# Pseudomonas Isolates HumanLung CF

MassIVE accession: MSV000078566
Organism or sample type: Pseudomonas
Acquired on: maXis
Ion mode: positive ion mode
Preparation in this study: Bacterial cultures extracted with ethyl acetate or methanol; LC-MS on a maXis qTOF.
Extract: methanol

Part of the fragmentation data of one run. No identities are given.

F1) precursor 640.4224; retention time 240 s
- LARGE (above 30% of base peak): 143.1064 / 293.1245 / 331.2453 / 353.2278
- MEDIUM (10-30%): 111.0456 / 129.0537 / 171.1356 / 211.1295 / 239.0850 / 245.0327 / 315.1060 / 333.1182 / 499.2823 / 503.2422

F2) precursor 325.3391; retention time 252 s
- LARGE (above 30% of base peak): 308.2955 / 309.2986
- MEDIUM (10-30%): 91.0501 / 154.9411 / 160.7984 / 197.8992 / 267.2679 / 282.1463 / 285.2858 / 293.9057 / 294.9811 / 311.9205 / 323.1768 / 323.2984

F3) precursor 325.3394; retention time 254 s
- LARGE (above 30% of base peak): 308.2942 / 309.2950
- MEDIUM (10-30%): 285.2779 / 286.2780
- SMALL (below 10%): 142.0934 / 152.1553 / 183.1600 / 195.8976 / 242.1063 / 267.1154 / 275.1122 / 301.7583 / 309.3274 / 323.2168

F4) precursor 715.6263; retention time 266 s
- LARGE (above 30% of base peak): 389.2587 / 391.2561
- MEDIUM (10-30%): 390.2574 / 392.2585
- SMALL (below 10%): 95.0844 / 223.9622 / 264.2581 / 282.2753 / 297.8138 / 313.9829 / 346.2286 / 350.3427 / 577.5162 / 606.8876

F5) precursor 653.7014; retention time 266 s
- LARGE (above 30% of base peak): 310.3100 / 327.3356
- MEDIUM (10-30%): 311.3122 / 328.3397
- SMALL (below 10%): 135.0073 / 222.8976 / 225.7882 / 254.7713 / 259.2335 / 315.0061 / 325.2043 / 368.9999 / 479.7144 / 489.0851

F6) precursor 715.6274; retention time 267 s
- LARGE (above 30% of base peak): 389.2584 / 390.2598 / 391.2567
- SMALL (below 10%): 119.8472 / 233.7894 / 292.7404 / 295.8600 / 372.2498 / 387.0641 / 388.2549 / 390.7347 / 391.3347 / 392.2578 / 577.5259

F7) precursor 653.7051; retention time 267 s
- LARGE (above 30% of base peak): 327.3359
- MEDIUM (10-30%): 310.3117 / 311.3168 / 328.3404
- SMALL (below 10%): 52.9509 / 146.9245 / 199.8521 / 310.8392 / 312.3196 / 326.9325 / 327.1628 / 327.2383 / 329.3394 / 345.2706

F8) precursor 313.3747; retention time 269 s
- LARGE (above 30% of base peak): 296.3301 / 311.1222
- MEDIUM (10-30%): 83.0587 / 158.0573 / 160.0748 / 161.0865 / 175.0630 / 239.0388 / 252.9708 / 268.9752 / 296.2945 / 297.3394 / 310.3097 / 311.2148

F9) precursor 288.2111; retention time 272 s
- LARGE (above 30% of base peak): 175.0622 / 286.1790
- MEDIUM (10-30%): 176.0708
- SMALL (below 10%): 146.0630 / 182.0066 / 184.0766 / 186.0893 / 188.0688 / 199.0990 / 200.0716 / 202.0876 / 235.8627 / 271.1988 / 285.2757

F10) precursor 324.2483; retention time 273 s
- LARGE (above 30% of base peak): 310.3093
- MEDIUM (10-30%): 139.1115 / 173.8359 / 176.8763 / 185.0876 / 187.0280 / 208.9511 / 283.1525 / 284.2685 / 285.2781 / 288.8997 / 289.8676 / 303.2844 / 305.1931

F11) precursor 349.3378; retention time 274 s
- LARGE (above 30% of base peak): 135.0074 / 142.9866 / 170.0962 / 171.0991 / 204.1958 / 208.9052 / 218.1750 / 311.8364 / 314.0396 / 315.2122 / 315.8828 / 324.6666 / 330.0302 / 334.3093

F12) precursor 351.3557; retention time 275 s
- LARGE (above 30% of base peak): 334.3110 / 349.1917 / 349.3204
- MEDIUM (10-30%): 125.0629 / 160.1324 / 168.1412 / 171.0457 / 200.1196 / 217.9972 / 220.1440 / 320.6783 / 334.3477 / 335.3068 / 335.3467

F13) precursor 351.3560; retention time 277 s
- LARGE (above 30% of base peak): 334.3077 / 349.3202
- MEDIUM (10-30%): 95.0884 / 131.9549 / 139.9012 / 159.0672 / 160.1404 / 185.9440 / 188.0662 / 245.0907 / 303.9121 / 304.8701 / 310.1804 / 316.3039

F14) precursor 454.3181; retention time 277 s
- LARGE (above 30% of base peak): 313.2731 / 314.2755
- MEDIUM (10-30%): 349.3161
- SMALL (below 10%): 145.0951 / 176.8923 / 179.0608 / 216.0663 / 242.9214 / 245.1561 / 252.9487 / 254.2702 / 311.2644 / 315.2826 / 428.8067

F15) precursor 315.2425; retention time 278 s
- LARGE (above 30% of base peak): 296.3300 / 297.3337 / 313.3569
- MEDIUM (10-30%): 158.0598 / 159.0670 / 172.0724 / 174.0536 / 184.9251 / 197.8992 / 203.0345 / 207.9256 / 303.0691 / 313.2377 / 313.2713

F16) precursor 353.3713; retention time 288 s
- LARGE (above 30% of base peak): 111.9447 / 142.1215 / 142.9198 / 160.1326 / 203.1194 / 206.9140 / 237.0648 / 310.1939 / 326.2096 / 331.1947 / 332.6917 / 336.2504 / 336.3246 / 351.1922

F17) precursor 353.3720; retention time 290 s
- LARGE (above 30% of base peak): 336.3253
- SMALL (below 10%): 164.1634 / 192.0238 / 209.9877 / 213.1130 / 218.1791 / 226.2100 / 234.9895 / 251.2239 / 282.2827 / 319.7665 / 322.0261 / 337.3281 / 351.3304

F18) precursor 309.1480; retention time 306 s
- LARGE (above 30% of base peak): 159.0675 / 160.0750 / 172.0750 / 185.0877 / 198.0878
- MEDIUM (10-30%): 112.9893 / 118.0420 / 172.1143 / 184.0768 / 186.0879 / 199.1048 / 212.1124 / 239.9874 / 242.1696

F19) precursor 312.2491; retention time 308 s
- LARGE (above 30% of base peak): 159.0679 / 172.0758 / 184.0747 / 185.0848 / 296.3316 / 310.2170
- MEDIUM (10-30%): 144.0414 / 176.0708 / 183.0684 / 199.0569 / 210.0855 / 211.1570 / 214.9235 / 220.0936

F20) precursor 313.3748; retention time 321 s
- LARGE (above 30% of base peak): 127.0778 / 156.0825 / 159.0674 / 162.0544 / 172.0714 / 186.0916 / 214.9131 / 280.1873 / 296.3314 / 298.2143
- MEDIUM (10-30%): 147.0693 / 173.0812 / 175.0635 / 190.8539

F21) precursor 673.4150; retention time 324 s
- LARGE (above 30% of base peak): 315.1053 / 381.2616 / 527.3184
- MEDIUM (10-30%): 211.1297 / 316.1059 / 333.1130 / 357.1869 / 382.2655 / 503.2439 / 528.3203
- SMALL (below 10%): 169.0461 / 187.0559 / 212.1360 / 383.2628

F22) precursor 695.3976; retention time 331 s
- LARGE (above 30% of base peak): 171.0221 / 177.0140 / 251.0467 / 379.1682 / 497.1870 / 525.2283 / 526.2276
- MEDIUM (10-30%): 193.0563 / 213.0810 / 232.1222 / 282.1155 / 381.2691 / 543.3014 / 551.4940

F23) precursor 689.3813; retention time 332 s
- LARGE (above 30% of base peak): 118.9668 / 142.9985 / 173.0094 / 182.9949 / 185.0103 / 245.1141 / 251.0948 / 291.1563 / 313.0883 / 317.1240 / 331.0647 / 435.4154 / 491.1910 / 551.5007

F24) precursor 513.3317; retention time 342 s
- LARGE (above 30% of base peak): 144.0782 / 357.1983 / 367.2422 / 453.0009 / 492.7219
- MEDIUM (10-30%): 215.1247 / 240.9312 / 314.9955 / 343.1726 / 346.9102 / 350.9425 / 511.2068 / 511.2787 / 511.3372

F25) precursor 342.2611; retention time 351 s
- LARGE (above 30% of base peak): 124.9426 / 132.0416 / 158.0572 / 159.0692 / 172.0773 / 173.0800 / 177.1144 / 188.0605 / 214.1225 / 244.1319 / 299.1626 / 324.2371 / 340.1729 / 340.3821

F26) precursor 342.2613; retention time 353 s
- LARGE (above 30% of base peak): 159.0656 / 172.0745
- MEDIUM (10-30%): 175.0648 / 184.0751 / 186.0900 / 188.0726 / 189.0780 / 202.0897 / 227.9790 / 230.1195 / 258.1471 / 299.1633 / 314.2053 / 318.3912

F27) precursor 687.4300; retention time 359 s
- LARGE (above 30% of base peak): 315.1075 / 395.2787 / 396.2856 / 541.3223 / 551.5043
- MEDIUM (10-30%): 120.9891 / 129.0546 / 183.0602 / 316.1161 / 344.9526 / 415.0828 / 485.0236 / 589.8299 / 685.4119

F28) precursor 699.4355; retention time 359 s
- LARGE (above 30% of base peak): 165.0185 / 169.0422 / 241.1443 / 315.1042 / 333.1110 / 405.7600 / 407.2782 / 408.2842 / 503.2573 / 529.2646 / 553.3336
- MEDIUM (10-30%): 147.0639 / 409.2810 / 504.2893

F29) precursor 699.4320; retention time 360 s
- LARGE (above 30% of base peak): 315.1038 / 386.3051 / 407.2776 / 503.2466
- MEDIUM (10-30%): 149.0204 / 169.0459 / 357.1858 / 408.2845 / 504.2513 / 553.3369 / 554.3414 / 554.4230 / 677.7939 / 697.3679

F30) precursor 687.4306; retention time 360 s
- LARGE (above 30% of base peak): 187.0551 / 315.1030 / 333.1142 / 395.2775
- MEDIUM (10-30%): 185.0117 / 203.0997 / 334.1124 / 357.1946 / 358.1918 / 371.2094 / 372.1906 / 396.2802 / 486.8702 / 517.2745

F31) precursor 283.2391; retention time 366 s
- LARGE (above 30% of base peak): 99.9249 / 130.0623 / 132.1673 / 146.0527 / 174.0554 / 175.0593 / 185.9682 / 186.0529 / 192.1782 / 200.0709 / 202.0858 / 239.1464 / 249.1279 / 264.0253

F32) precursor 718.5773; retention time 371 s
- LARGE (above 30% of base peak): 525.2320 / 577.5186
- MEDIUM (10-30%): 151.1435 / 265.2473 / 282.2869 / 407.2886 / 575.5057 / 578.5245 / 716.5143
- SMALL (below 10%): 293.0776 / 526.2389 / 577.8169 / 579.5241 / 698.4771

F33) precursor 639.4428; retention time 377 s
- LARGE (above 30% of base peak): 149.9643 / 153.1284 / 197.1526 / 351.9908 / 375.2021 / 459.6782 / 478.9088 / 553.2957 / 553.3601 / 577.0804 / 581.4811 / 611.6860 / 612.4588 / 635.3830

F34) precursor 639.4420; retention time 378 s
- LARGE (above 30% of base peak): 112.0459 / 119.0841 / 189.1482 / 221.1576 / 227.1958 / 320.8243 / 381.8448 / 415.9066 / 457.7524 / 458.8897 / 491.5440 / 510.5688 / 513.0084 / 554.3034

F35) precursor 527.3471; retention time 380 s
- LARGE (above 30% of base peak): 171.1394 / 211.1272 / 335.2046 / 341.9149 / 357.1881 / 381.2574 / 382.2631 / 424.7990 / 525.2897
- MEDIUM (10-30%): 137.1338 / 187.0553 / 226.9560 / 256.8911 / 410.8380

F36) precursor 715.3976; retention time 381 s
- LARGE (above 30% of base peak): 577.5184
- MEDIUM (10-30%): 265.2569 / 578.5201
- SMALL (below 10%): 108.0616 / 112.9935 / 139.1514 / 190.0523 / 206.0509 / 263.0406 / 282.2729 / 379.1863 / 395.1264 / 466.7353 / 510.2183

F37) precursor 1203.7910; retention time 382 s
- LARGE (above 30% of base peak): 699.3914 / 700.3936
- MEDIUM (10-30%): 527.3192
- SMALL (below 10%): 179.1435 / 407.2713 / 499.7025 / 503.2491 / 528.3221 / 529.2477 / 554.3528 / 624.3927 / 630.6626 / 701.3951 / 702.4045

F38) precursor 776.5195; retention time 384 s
- LARGE (above 30% of base peak): 359.2801 / 524.3116 / 524.8123 / 543.2831 / 561.2947
- MEDIUM (10-30%): 129.0560 / 153.1275 / 171.1398 / 415.2361 / 451.2828 / 525.3132 / 525.8121 / 544.2879 / 562.2984

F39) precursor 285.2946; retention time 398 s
- LARGE (above 30% of base peak): 147.0667 / 174.0540 / 175.0608 / 186.0587 / 187.0605 / 188.0684
- MEDIUM (10-30%): 130.0690 / 132.0461 / 148.0600 / 152.1552 / 158.0647 / 176.0673 / 201.0773 / 242.9829

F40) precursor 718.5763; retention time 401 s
- LARGE (above 30% of base peak): 577.5179 / 578.5219
- MEDIUM (10-30%): 525.2231 / 553.2596 / 579.5319
- SMALL (below 10%): 165.1670 / 191.1813 / 255.1216 / 271.0483 / 282.2777 / 319.1432 / 577.8268 / 577.9511 / 716.5163

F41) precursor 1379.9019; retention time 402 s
- LARGE (above 30% of base peak): 701.4092 / 702.4108
- MEDIUM (10-30%): 703.4132
- SMALL (below 10%): 239.0944 / 387.3110 / 696.4567 / 704.4148 / 717.3710

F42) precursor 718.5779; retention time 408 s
- LARGE (above 30% of base peak): 577.5165 / 578.5217
- MEDIUM (10-30%): 265.2510 / 579.5259
- SMALL (below 10%): 239.2339 / 514.9879 / 525.2356 / 547.4785 / 549.3375 / 575.5070 / 576.5048 / 578.8259 / 649.5887 / 716.5106

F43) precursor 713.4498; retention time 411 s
- LARGE (above 30% of base peak): 577.5178
- MEDIUM (10-30%): 575.4998 / 576.5001 / 576.5353 / 666.9954
- SMALL (below 10%): 135.0188 / 164.0053 / 187.0550 / 265.2553 / 282.2778 / 340.2939 / 432.0710 / 486.9182 / 623.9697

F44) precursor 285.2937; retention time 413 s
- LARGE (above 30% of base peak): 175.0625 / 186.0532 / 188.0716
- MEDIUM (10-30%): 118.0658 / 146.0617 / 156.9887 / 158.1000 / 174.0511 / 187.0701 / 201.0860 / 203.0927 / 213.9621 / 269.9062 / 283.1225

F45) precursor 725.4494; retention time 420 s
- LARGE (above 30% of base peak): 237.1525 / 315.1059 / 316.1003 / 333.1160 / 433.2942 / 434.2944 / 475.1974 / 529.2667 / 579.3475 / 579.5433 / 589.5184 / 722.5421 / 723.4989
- MEDIUM (10-30%): 219.2236

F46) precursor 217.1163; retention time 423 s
- LARGE (above 30% of base peak): 116.1087 / 122.0836 / 125.9632 / 185.9031 / 194.9852 / 203.0997 / 210.0194 / 215.0897 / 215.1255

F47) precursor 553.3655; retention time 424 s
- LARGE (above 30% of base peak): 187.0551 / 211.1287 / 357.1879 / 358.1921 / 406.4936 / 551.3545
- MEDIUM (10-30%): 169.0474 / 172.1415 / 244.1287 / 387.2282 / 407.2827 / 408.2784 / 533.4084 / 551.8429

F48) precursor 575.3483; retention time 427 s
- LARGE (above 30% of base peak): 379.1676 / 380.1754
- MEDIUM (10-30%): 104.9892 / 179.1484 / 189.0111 / 215.1014 / 233.1134 / 286.0657 / 319.1902 / 360.1749 / 399.4403 / 561.0147
- SMALL (below 10%): 191.0297 / 385.1559

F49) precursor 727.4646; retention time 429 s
- LARGE (above 30% of base peak): 315.1049 / 435.3079 / 581.3656
- MEDIUM (10-30%): 165.1615 / 211.1306 / 316.1137 / 333.1159 / 357.1842 / 436.3082 / 437.3094 / 503.2470 / 504.2455 / 582.3660 / 589.5171

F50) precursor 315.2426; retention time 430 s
- LARGE (above 30% of base peak): 82.9915 / 102.8758 / 103.9117 / 147.1173 / 172.1399 / 175.0611 / 187.9894 / 236.2688 / 245.0589 / 263.7406 / 273.9576 / 286.9916 / 296.3328 / 313.2123

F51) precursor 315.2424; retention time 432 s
- LARGE (above 30% of base peak): 117.0717 / 175.0632 / 241.0268 / 281.1470 / 296.3317 / 297.3308 / 313.2088 / 313.3581
- MEDIUM (10-30%): 118.0734 / 132.0438 / 161.1008 / 167.0411 / 178.0104 / 270.1020

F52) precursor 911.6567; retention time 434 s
- LARGE (above 30% of base peak): 553.3340 / 554.3373
- MEDIUM (10-30%): 407.2798
- SMALL (below 10%): 233.1113 / 237.1437 / 256.1514 / 383.2030 / 384.2000 / 408.2809 / 554.7646 / 555.3365 / 556.3459 / 602.8700 / 767.5300

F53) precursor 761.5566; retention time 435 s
- LARGE (above 30% of base peak): 233.1126 / 403.2427
- MEDIUM (10-30%): 234.1140 / 404.2485 / 405.2442
- SMALL (below 10%): 135.1230 / 167.8677 / 184.0725 / 190.1180 / 210.1146 / 222.0519 / 227.7357 / 320.1473 / 759.4368

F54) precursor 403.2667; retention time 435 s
- LARGE (above 30% of base peak): 233.1125
- MEDIUM (10-30%): 234.1161
- SMALL (below 10%): 111.0812 / 144.9009 / 163.1428 / 171.1448 / 205.0780 / 252.1330 / 259.7079 / 274.1391 / 285.1782 / 378.2451 / 385.2226 / 401.3795

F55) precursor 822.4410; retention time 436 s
- LARGE (above 30% of base peak): 820.3931
- MEDIUM (10-30%): 135.0028 / 233.1116 / 325.2296 / 400.0574 / 476.2089 / 526.1050 / 565.2977 / 569.1074 / 571.1930 / 577.5137 / 608.2514 / 726.6666 / 820.4613

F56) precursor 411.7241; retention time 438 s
- LARGE (above 30% of base peak): 133.0540 / 175.0646 / 197.1246 / 214.1685 / 226.9526 / 260.1665 / 264.0834 / 276.9130 / 291.1339 / 299.1990 / 300.1313 / 369.6536 / 370.6565 / 409.2701

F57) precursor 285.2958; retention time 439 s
- LARGE (above 30% of base peak): 146.0598 / 175.0623 / 186.0558
- MEDIUM (10-30%): 113.0588 / 123.1255 / 147.0662 / 162.0542 / 174.0523 / 189.0766 / 198.0333 / 201.9979 / 207.1027 / 224.0990 / 279.8939

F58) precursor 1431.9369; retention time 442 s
- LARGE (above 30% of base peak): 727.4233 / 728.4274
- MEDIUM (10-30%): 729.4257
- SMALL (below 10%): 197.1469 / 347.3178 / 413.3196 / 435.0621 / 435.3100 / 578.5387 / 584.3677 / 586.3751 / 590.5112 / 730.5389 / 980.3084

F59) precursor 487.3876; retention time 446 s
- LARGE (above 30% of base peak): 187.1122 / 229.2212 / 232.1282 / 279.1590 / 349.1445 / 350.9015 / 375.1055 / 421.8878 / 431.7733 / 443.2801 / 458.2798 / 481.1971 / 485.2877 / 485.8231

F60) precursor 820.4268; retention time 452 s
- LARGE (above 30% of base peak): 273.1844 / 489.2257 / 499.7549 / 521.1556 / 566.7408 / 581.2792 / 596.2299 / 600.7663 / 700.8655 / 738.7076 / 756.4872 / 768.5168 / 817.5120 / 818.3796

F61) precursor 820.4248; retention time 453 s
- LARGE (above 30% of base peak): 127.8257 / 135.0073 / 206.9141 / 226.9487 / 270.9944 / 339.3058 / 492.8943 / 560.8077 / 727.9916 / 756.6882 / 769.9852 / 816.1773 / 816.5355 / 818.3906

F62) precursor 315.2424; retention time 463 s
- LARGE (above 30% of base peak): 189.0824 / 296.3284 / 305.8467 / 313.2112 / 313.3537
- MEDIUM (10-30%): 80.8845 / 101.0798 / 117.1444 / 146.0624 / 175.0653 / 275.8811 / 290.7353 / 295.8565 / 297.9271

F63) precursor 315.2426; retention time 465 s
- LARGE (above 30% of base peak): 128.9687 / 146.0624 / 165.1642 / 173.9880 / 202.0919 / 257.1906 / 273.8986 / 296.3270 / 297.3368 / 302.1073 / 303.7765 / 313.2144 / 313.3597
- MEDIUM (10-30%): 188.0686

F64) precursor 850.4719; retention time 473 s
- LARGE (above 30% of base peak): 848.4165
- MEDIUM (10-30%): 211.0992 / 416.0483 / 429.2968 / 442.1000 / 468.2751 / 474.0231 / 492.8415 / 577.5108 / 600.2453 / 621.8102 / 774.4307 / 833.7727 / 848.7476

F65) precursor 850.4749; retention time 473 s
- LARGE (above 30% of base peak): 135.0026 / 233.1174 / 262.8821 / 293.1216 / 408.2846 / 408.9764 / 506.2653 / 582.1382 / 661.8260 / 718.9207 / 825.7484 / 847.4486 / 848.4136 / 848.5664

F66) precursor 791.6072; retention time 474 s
- LARGE (above 30% of base peak): 407.2765 / 408.2801
- MEDIUM (10-30%): 211.1326
- SMALL (below 10%): 149.0519 / 219.1322 / 260.9051 / 278.9895 / 368.0182 / 409.2926 / 429.2634 / 442.1581 / 475.2407 / 541.2766 / 627.3139

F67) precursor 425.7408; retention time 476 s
- LARGE (above 30% of base peak): 117.0173 / 239.8700 / 254.2889 / 257.9378 / 288.9211 / 294.1239 / 300.0084 / 300.1221 / 314.1451 / 315.1227 / 349.0405 / 360.6510 / 371.1816 / 423.1876

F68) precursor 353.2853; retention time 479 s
- LARGE (above 30% of base peak): 338.3423
- MEDIUM (10-30%): 168.0714 / 184.1116 / 185.0820 / 187.0664 / 228.0480 / 283.1859 / 305.7145 / 321.3302 / 331.0898 / 335.2880 / 350.2496 / 351.1814 / 351.2848

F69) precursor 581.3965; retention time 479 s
- LARGE (above 30% of base peak): 118.1478 / 187.0591 / 211.1274 / 302.1488 / 304.2594 / 305.8710 / 349.9853 / 357.1919 / 358.1822 / 411.2440 / 435.3143 / 505.3264 / 505.3621 / 579.3467

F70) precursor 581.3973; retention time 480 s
- LARGE (above 30% of base peak): 161.9583 / 187.0586 / 211.1278 / 271.1267 / 282.8948 / 304.2579 / 351.8043 / 358.1855 / 397.1973 / 435.3017 / 449.4217 / 464.9444 / 476.2089 / 579.3512

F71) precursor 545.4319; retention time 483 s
- LARGE (above 30% of base peak): 185.1580 / 199.1736 / 213.1654 / 232.1315 / 261.0501 / 261.2044 / 311.1938 / 418.7801 / 451.9899 / 458.7361 / 485.3571 / 492.2764 / 525.3205 / 527.3152

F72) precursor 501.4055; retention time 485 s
- LARGE (above 30% of base peak): 114.9774 / 149.1346 / 226.9558 / 237.7333 / 355.2645 / 358.2784 / 367.9345 / 379.2634 / 390.0447 / 416.8908 / 457.9181 / 485.3437

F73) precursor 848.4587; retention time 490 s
- LARGE (above 30% of base peak): 846.4109
- MEDIUM (10-30%): 141.0496 / 218.9236 / 259.9199 / 268.9626 / 364.8540 / 368.9126 / 444.1861 / 563.2565 / 607.3494 / 694.2512 / 729.4750 / 801.4274 / 809.0040

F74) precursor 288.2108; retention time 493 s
- LARGE (above 30% of base peak): 175.0635 / 186.0550 / 188.0702 / 286.1794
- MEDIUM (10-30%): 130.0670 / 158.0575 / 176.0662 / 184.0728 / 190.0832 / 200.1083 / 218.0383 / 226.0457 / 270.1188 / 286.2966

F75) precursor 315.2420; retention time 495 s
- LARGE (above 30% of base peak): 120.0479 / 188.0673 / 235.2462 / 313.2133 / 313.3563
- MEDIUM (10-30%): 134.0614 / 146.0603 / 174.0540 / 175.0676 / 189.1101 / 216.1185 / 220.8029 / 265.9108 / 290.3120

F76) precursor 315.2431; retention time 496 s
- LARGE (above 30% of base peak): 175.0654 / 296.3279 / 313.2087 / 313.3539
- MEDIUM (10-30%): 132.0807 / 150.8600 / 183.0337 / 211.2585 / 252.1555 / 285.1753 / 299.1239 / 305.9064 / 312.0018 / 313.1556

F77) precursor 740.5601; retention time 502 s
- LARGE (above 30% of base peak): 164.0079 / 577.5197 / 578.5262 / 599.4973 / 603.5397 / 738.5063
- MEDIUM (10-30%): 120.9671 / 141.9868 / 191.1785 / 263.9092 / 415.2237 / 604.5358 / 697.4713 / 712.1307

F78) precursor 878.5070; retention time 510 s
- LARGE (above 30% of base peak): 226.9512 / 275.0689 / 288.9233 / 762.5339 / 763.5144 / 875.4202 / 876.4505
- MEDIUM (10-30%): 265.9688 / 362.9332 / 430.9142 / 461.2023 / 780.7665 / 794.8334 / 833.7094

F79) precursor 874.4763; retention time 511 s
- LARGE (above 30% of base peak): 167.9807 / 349.1634 / 420.9447 / 441.2506 / 441.8699 / 480.2421 / 551.9711 / 675.0204 / 711.7110 / 736.4659 / 762.4899 / 773.3680 / 871.1514 / 872.4144

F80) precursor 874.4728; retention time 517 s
- LARGE (above 30% of base peak): 120.0041 / 134.0174 / 138.0948 / 175.0368 / 404.9149 / 440.1943 / 482.2804 / 729.4634 / 736.5173 / 737.5191 / 756.9785 / 763.4879 / 779.4439 / 802.3449

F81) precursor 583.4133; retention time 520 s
- LARGE (above 30% of base peak): 164.1688 / 187.0582 / 226.9531 / 234.9899 / 239.1649 / 239.1992 / 241.1726 / 271.7860 / 385.2156 / 386.2111 / 437.3276 / 453.7814 / 535.2770
- MEDIUM (10-30%): 581.2662

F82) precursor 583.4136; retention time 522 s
- LARGE (above 30% of base peak): 239.1609 / 437.3226
- MEDIUM (10-30%): 49.9879 / 187.0573 / 240.1671 / 314.9709 / 357.1871 / 371.2239 / 385.2167 / 434.3116 / 438.3225 / 448.9576 / 481.2497 / 581.3632

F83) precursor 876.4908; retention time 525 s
- LARGE (above 30% of base peak): 874.4343 / 874.5225
- MEDIUM (10-30%): 435.9348 / 441.2390 / 463.2003 / 581.7984 / 632.9185 / 634.2056 / 731.7927 / 736.4449 / 736.4990 / 737.4902 / 790.3754 / 864.2540

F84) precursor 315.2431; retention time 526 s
- LARGE (above 30% of base peak): 89.0358 / 147.1201 / 173.8964 / 175.0666 / 212.9391 / 251.8838 / 257.1751 / 285.2996 / 294.9132 / 296.2267 / 307.9943 / 312.3638 / 313.2114 / 313.3541

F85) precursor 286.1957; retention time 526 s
- LARGE (above 30% of base peak): 116.1175 / 144.1047 / 146.0578 / 147.0622 / 174.0539 / 175.0644 / 186.0539 / 186.0771 / 188.0697 / 189.0744 / 202.0862 / 268.2746 / 284.2252 / 284.2928

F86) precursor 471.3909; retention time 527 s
- LARGE (above 30% of base peak): 167.0903 / 187.0554 / 210.1235 / 217.1081 / 219.1709 / 242.9245 / 251.0414 / 289.7020 / 351.2041 / 372.2102 / 425.3284 / 468.8010 / 469.3265 / 469.3873

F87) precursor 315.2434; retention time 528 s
- LARGE (above 30% of base peak): 90.9724 / 174.0853 / 216.0100 / 257.1047 / 257.7144 / 275.1605 / 279.8213 / 294.7593 / 296.0040 / 297.3356 / 312.6978 / 313.2073
- MEDIUM (10-30%): 236.1501 / 242.2829

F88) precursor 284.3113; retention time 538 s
- LARGE (above 30% of base peak): 175.0645 / 186.0538
- MEDIUM (10-30%): 56.0052 / 97.0639 / 146.0577 / 147.0647 / 167.1648 / 173.0970 / 195.9783 / 243.8660 / 248.7766 / 260.1956 / 275.1613 / 282.2778

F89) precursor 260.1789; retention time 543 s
- LARGE (above 30% of base peak): 175.0624 / 176.0655
- MEDIUM (10-30%): 127.9698 / 138.9261 / 146.9656 / 147.0654 / 185.9737 / 188.0666 / 193.1836 / 200.9280 / 207.2005 / 210.1464 / 215.1248 / 258.1472

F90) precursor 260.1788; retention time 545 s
- LARGE (above 30% of base peak): 175.0623
- MEDIUM (10-30%): 49.9963 / 176.0697 / 185.9845 / 187.0605 / 189.0807 / 258.0995 / 258.1647 / 258.1922
- SMALL (below 10%): 69.0883 / 188.0707 / 195.2436 / 229.0647 / 232.7319

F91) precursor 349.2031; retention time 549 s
- LARGE (above 30% of base peak): 216.1591 / 347.1294 / 347.1678 / 347.1959
